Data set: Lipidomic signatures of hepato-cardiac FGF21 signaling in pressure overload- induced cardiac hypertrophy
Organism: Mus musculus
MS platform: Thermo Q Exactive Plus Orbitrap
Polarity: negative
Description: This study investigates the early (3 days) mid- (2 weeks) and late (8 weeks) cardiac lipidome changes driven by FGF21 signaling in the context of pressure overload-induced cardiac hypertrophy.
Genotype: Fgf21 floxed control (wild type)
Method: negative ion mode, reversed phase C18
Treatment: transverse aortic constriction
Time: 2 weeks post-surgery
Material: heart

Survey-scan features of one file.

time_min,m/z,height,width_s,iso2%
0.91,256.955,9.9e4,31,-
0.91,322.798,7.9e4,10,-
0.91,466.318,7.1e4,7,-
0.91,760.262,6.7e4,5,-
0.92,512.300,1.8e5,6,-
0.92,552.310,1.5e5,6,-
0.92,761.260,8.9e4,6,-
0.92,277.217,8.4e4,6,-
0.94,233.154,2.6e5,6,-
0.94,726.312,2.3e5,5,-
0.94,416.302,1.4e5,6,-
0.95,552.299,6.8e4,4,-
0.96,227.201,3.1e5,6,-
0.96,214.993,1.0e5,11,-
0.96,638.259,9.9e4,5,-
0.96,247.020,6.6e4,14,-
0.97,271.228,3.2e5,7,-
0.97,241.181,2.7e5,6,-
0.97,460.329,2.3e5,6,-
0.97,301.956,8.5e4,18,-
0.97,673.208,8.0e4,7,-
0.97,579.028,6.7e4,15,-
0.99,442.318,2.3e5,6,-
0.99,355.020,1.2e5,12,-
0.99,1043.612,9.8e4,4,-
0.99,403.022,8.9e4,14,-
0.99,281.006,7.5e4,38,-
0.99,515.015,7.0e4,10,-
0.99,528.310,7.0e4,4,-
0.99,413.026,6.8e4,14,-
1.00,220.887,1.3e5,5,-
1.00,556.326,1.2e5,6,-
1.00,194.988,9.3e4,15,-
1.00,154.991,7.8e4,10,-
1.00,336.993,7.7e4,12,-
1.00,714.262,6.8e4,8,-
1.01,332.827,1.8e5,19,-
1.01,323.014,1.0e5,15,-
1.01,769.108,9.0e4,12,-
1.01,527.015,7.6e4,16,-
1.02,253.217,3.3e5,6,-
1.02,678.311,2.3e5,9,-
1.02,712.262,1.4e5,8,-
1.02,650.283,9.9e4,7,-
1.02,301.012,8.0e4,12,-
1.02,289.012,7.6e4,25,-
1.02,362.238,6.7e4,5,-
1.04,267.197,3.5e5,5,-
1.04,713.260,1.8e5,8,-
1.04,1083.664,1.2e5,7,-
1.04,273.017,1.1e5,12,-
1.04,230.988,9.8e4,10,-
1.04,212.997,8.9e4,8,-
1.04,162.998,8.4e4,29,-
1.04,507.028,8.2e4,5,-
1.04,488.305,7.6e4,8,-
1.04,245.004,7.0e4,10,-
1.04,527.298,6.7e4,10,-
1.05,297.244,3.4e5,8,-
1.05,431.016,7.7e4,12,-
1.05,509.288,7.7e4,6,-
1.05,445.012,6.6e4,34,-
1.06,486.344,3.4e5,7,-
1.06,485.328,9.8e4,6,-
1.06,188.092,9.5e4,12,-
1.06,388.254,7.9e4,6,-
1.06,297.237,6.9e4,5,-
1.07,212.997,7.6e4,8,-
1.07,325.239,7.4e4,5,-
1.08,514.320,9.9e4,8,-
1.08,504.299,8.3e4,10,-
1.08,424.344,7.2e4,6,-
1.09,526.315,3.2e5,7,-
1.09,250.145,1.6e5,6,-
1.09,349.817,6.8e4,21,-
1.10,219.832,1.4e5,8,-
1.10,512.360,9.4e4,6,-
1.11,161.912,1.2e5,8,-
1.11,359.846,8.8e4,19,-
1.11,324.898,7.9e4,4,-
1.11,202.858,6.8e4,7,-
1.11,183.855,6.7e4,10,-
1.12,526.294,2.0e5,12,-
1.12,401.881,1.9e5,8,-
1.12,256.906,1.8e5,8,-
1.12,552.331,1.2e5,7,-
1.12,323.260,8.2e4,7,-
1.13,243.196,9.5e4,6,-
1.14,200.851,1.8e5,7,-
1.17,249.149,7.7e4,7,-
1.18,212.910,2.2e5,30,-
1.18,260.899,9.7e4,6,-
1.18,242.906,6.9e4,7,-
1.21,319.003,1.0e5,38,-
1.21,959.611,9.3e4,3,-
1.21,447.028,9.2e4,16,-
1.21,469.030,8.3e4,15,-
1.21,613.207,7.0e4,6,-
1.23,405.017,1.2e5,13,-
1.23,643.254,1.1e5,8,-
